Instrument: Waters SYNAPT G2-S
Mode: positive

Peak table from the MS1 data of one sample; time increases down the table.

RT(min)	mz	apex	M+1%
0.81	277.066	1.4e2	-
0.81	387.126	4.4e2	-
0.81	321.010	1.3e2	-
0.82	432.155	2.5e2	-
0.82	172.941	1.6e2	-
0.82	572.236	3.3e2	-
0.83	233.061	3.3e2	-
0.83	150.987	3.2e2	-
0.83	281.093	2.2e2	-
0.83	455.140	1.9e2	-
0.83	99.978	1.8e2	-
0.83	374.135	1.6e2	-
0.83	318.093	1.6e2	-
0.83	714.299	3.7e2	-
0.83	183.110	2.4e2	-
0.83	671.263	2.1e2	-
0.83	145.049	1.6e2	-
0.84	150.028	3.4e2	-
0.84	289.067	3.1e2	-
0.84	361.123	2.8e2	-
0.84	170.128	2.7e2	-
0.84	712.317	1.5e2	-
0.84	309.041	2.9e2	-
0.84	107.015	2.6e2	-
0.84	493.226	2.5e2	-
0.84	229.088	3.2e2	-
0.84	208.988	2.9e2	-
0.84	157.973	2.1e2	-
0.85	316.077	4.0e2	-
0.85	140.000	3.8e2	-
0.85	170.976	2.5e2	-
0.85	600.228	3.8e2	-
0.85	214.952	3.6e2	-
0.85	474.181	2.7e2	-
0.85	272.937	2.4e2	-
0.85	741.296	3.0e2	-
0.85	471.174	3.0e2	-
0.85	644.269	2.2e2	-
0.85	224.092	1.6e2	-
0.86	466.225	2.7e2	-
0.86	113.949	1.6e2	-
0.86	286.068	2.6e2	-
0.86	163.040	4.1e2	-
0.87	263.055	2.8e2	-
0.87	306.063	2.5e2	-
0.87	281.048	2.1e2	-
0.87	281.096	2.0e2	-
0.87	472.165	1.6e2	-
0.87	670.262	4.2e2	-
0.87	210.072	3.8e2	-
0.87	458.161	2.7e2	-
0.87	517.162	2.5e2	-
0.87	545.213	1.9e2	-
0.87	184.992	1.3e2	-
0.88	408.172	2.8e2	-
0.88	277.068	3.8e2	-
0.88	259.057	2.2e2	-
0.88	455.142	1.9e2	-
0.88	167.035	3.2e2	-
0.88	275.102	2.2e2	-
0.88	155.973	1.5e2	-
0.90	286.065	2.2e2	-
0.90	274.954	2.0e2	-
0.94	122.060	3.6e2	-
0.94	272.938	2.1e2	-
0.94	573.231	3.3e2	-
0.94	401.129	3.0e2	-
0.94	389.125	1.1e2	-
0.94	361.116	3.0e2	-
0.94	143.012	1.5e2	-
0.95	502.193	3.8e2	-
0.95	236.952	3.4e2	-
0.95	136.060	1.7e2	-
0.95	324.146	1.5e2	-
0.95	414.184	1.5e2	-
0.95	194.907	3.7e2	-
0.95	402.091	3.3e2	-
0.95	127.039	3.1e2	-
0.95	316.078	3.9e2	-
0.95	415.148	3.4e2	-
0.96	263.052	3.6e2	-
0.96	289.068	3.1e2	-
0.96	236.954	1.9e2	-
0.96	344.969	1.3e2	-
0.96	150.025	4.5e2	-
0.96	415.141	1.7e2	-
0.97	210.109	2.5e2	-
0.97	214.951	3.2e2	-
0.97	741.298	3.1e2	-
0.97	466.226	2.2e2	-
0.97	113.949	1.9e2	-
0.97	233.062	4.2e2	-
0.98	309.039	4.0e2	-
0.98	402.094	3.0e2	-
0.98	414.185	2.7e2	-
0.98	472.165	2.6e2	-
0.98	331.099	2.1e2	-
0.98	247.027	1.3e2	-
0.98	274.928	3.9e2	-
0.98	400.135	2.3e2	-
